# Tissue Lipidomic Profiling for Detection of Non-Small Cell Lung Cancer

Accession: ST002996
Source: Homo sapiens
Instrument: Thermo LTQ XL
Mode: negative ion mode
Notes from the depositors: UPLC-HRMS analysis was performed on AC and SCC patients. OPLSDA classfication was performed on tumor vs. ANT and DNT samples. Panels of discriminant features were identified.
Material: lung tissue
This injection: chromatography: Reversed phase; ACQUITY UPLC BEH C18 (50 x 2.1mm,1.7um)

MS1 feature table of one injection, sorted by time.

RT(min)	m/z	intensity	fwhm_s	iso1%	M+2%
13.99	696.6081	1.2e6	5	-	-
14.01	780.6347	1.4e6	7	49	15
14.03	873.7082	1.2e7	6	54	17
14.03	712.6479	2.7e6	5	49	13
14.05	680.6214	3.3e7	5	47	11
14.05	748.6084	6.8e6	7	48	11
14.05	670.5924	6.0e6	6	45	30
14.05	223.0281	5.1e6	5	-	-
14.05	697.6111	3.5e6	7	42	11
14.05	239.0595	3.4e6	5	-	-
14.05	165.0400	3.0e6	5	5	8
14.05	313.0789	2.0e6	5	-	-
14.05	149.0085	1.7e6	5	-	-
14.09	784.6239	1.8e6	7	50	13
14.11	810.6398	2.6e6	7	53	17
14.13	404.1050	4.9e6	10	14	4
14.13	371.1369	3.0e6	17	-	-
14.17	112.9843	1.1e7	12	3	-
14.17	217.0481	3.5e6	24	8	34
14.21	750.6238	1.4e6	5	51	-
14.23	788.6398	5.7e6	5	48	12
14.23	710.6237	2.9e6	5	-	-
14.23	737.6424	1.8e6	5	-	-
14.23	682.6367	1.8e6	6	47	-
14.24	720.6524	1.1e7	6	53	15
14.26	887.7236	1.2e7	6	60	17
14.26	223.0281	6.0e6	5	-	-
14.26	239.0595	3.4e6	6	-	-
14.26	165.0400	2.7e6	5	-	-
14.26	313.0788	2.2e6	5	-	-
14.26	149.0085	1.7e6	5	-	-
14.28	694.6370	3.4e8	6	45	11
14.28	762.6241	3.4e7	7	49	12
14.28	684.6079	3.4e7	6	47	33
14.28	648.6295	4.8e6	6	47	10
14.28	738.6641	1.6e6	6	53	19
14.28	174.9553	1.4e6	16	-	-
14.30	711.6268	1.3e7	7	49	12
14.30	776.5434	1.5e6	8	42	12
14.30	128.0090	1.3e6	57	-	-
14.34	828.6501	8.5e6	6	51	15
14.40	900.6713	1.2e6	7	58	16
14.44	696.6527	1.7e7	6	49	12
14.44	764.6398	9.0e6	6	48	14
14.44	686.6240	5.0e6	6	50	35
14.44	713.6426	3.0e6	6	46	13
14.46	223.0281	2.0e6	5	-	-
14.46	239.0596	1.2e6	5	-	-
14.51	708.6526	7.5e6	6	47	13
14.51	776.6399	5.0e6	5	52	14
14.51	698.6238	2.7e6	6	48	35
14.51	725.6427	1.9e6	5	47	11
14.51	812.6556	1.3e6	7	50	16
14.51	838.6712	1.3e6	6	52	14
14.57	295.0649	7.7e6	34	-	-
14.59	455.1025	7.9e6	34	16	4
14.65	223.0281	1.4e6	6	-	-
14.71	722.6682	8.0e6	6	50	12
14.71	790.6556	5.5e6	6	51	13
14.71	712.6394	2.9e6	6	50	37
14.73	112.9843	1.2e7	33	-	-
14.73	739.6583	2.0e6	6	54	14
14.83	223.0281	2.1e6	5	-	-
14.83	248.9604	1.9e6	29	4	-
14.83	239.0596	1.2e6	5	-	-
14.88	377.0861	1.3e7	40	14	31
14.88	404.1050	5.3e6	37	14	-
14.90	217.0482	5.3e6	36	7	33
14.90	126.9038	1.4e6	37	-	-
14.98	313.0789	1.7e6	6	-	-
15.00	223.0281	3.8e6	6	3	10
15.00	239.0596	2.5e6	6	-	-
15.00	165.0400	1.8e6	6	4	-
15.02	191.0192	1.7e6	9	6	2
15.08	371.1369	3.2e6	9	15	-
15.10	404.1050	5.4e6	9	15	3
15.12	112.9843	8.3e6	13	-	-
15.12	170.8325	1.3e6	8	-	-
15.16	223.0281	1.8e6	6	-	-
15.21	191.0192	1.7e6	6	7	-
15.27	126.9038	1.3e6	37	-	-
15.35	248.9604	1.2e6	6	5	-
15.39	170.8324	1.5e6	16	-	-
15.52	112.9843	1.1e7	20	-	-
15.60	128.0090	2.1e6	10	3	-
15.62	371.1369	4.2e6	45	14	-
15.62	370.1406	1.2e6	34	-	-
15.83	112.9843	1.2e7	15	-	-
15.85	126.9038	1.2e6	7	-	-
15.95	248.9604	3.6e6	8	5	-
16.12	112.9843	1.3e7	12	-	-
16.28	112.9843	1.3e7	9	-	-
16.51	112.9843	1.3e7	19	-	-
16.68	112.9843	1.4e7	7	-	-
16.68	126.9038	1.4e6	38	-	-
16.92	112.9843	1.4e7	26	-	-
17.36	163.0603	1.6e6	211	-	-
17.38	112.9843	1.4e7	14	-	-
17.48	112.9843	1.3e7	10	-	-
17.52	126.9038	1.6e6	45	-	-
17.61	112.9843	1.3e7	8	-	-
17.75	126.9038	1.8e6	9	-	-
17.77	112.9843	1.4e7	13	-	-
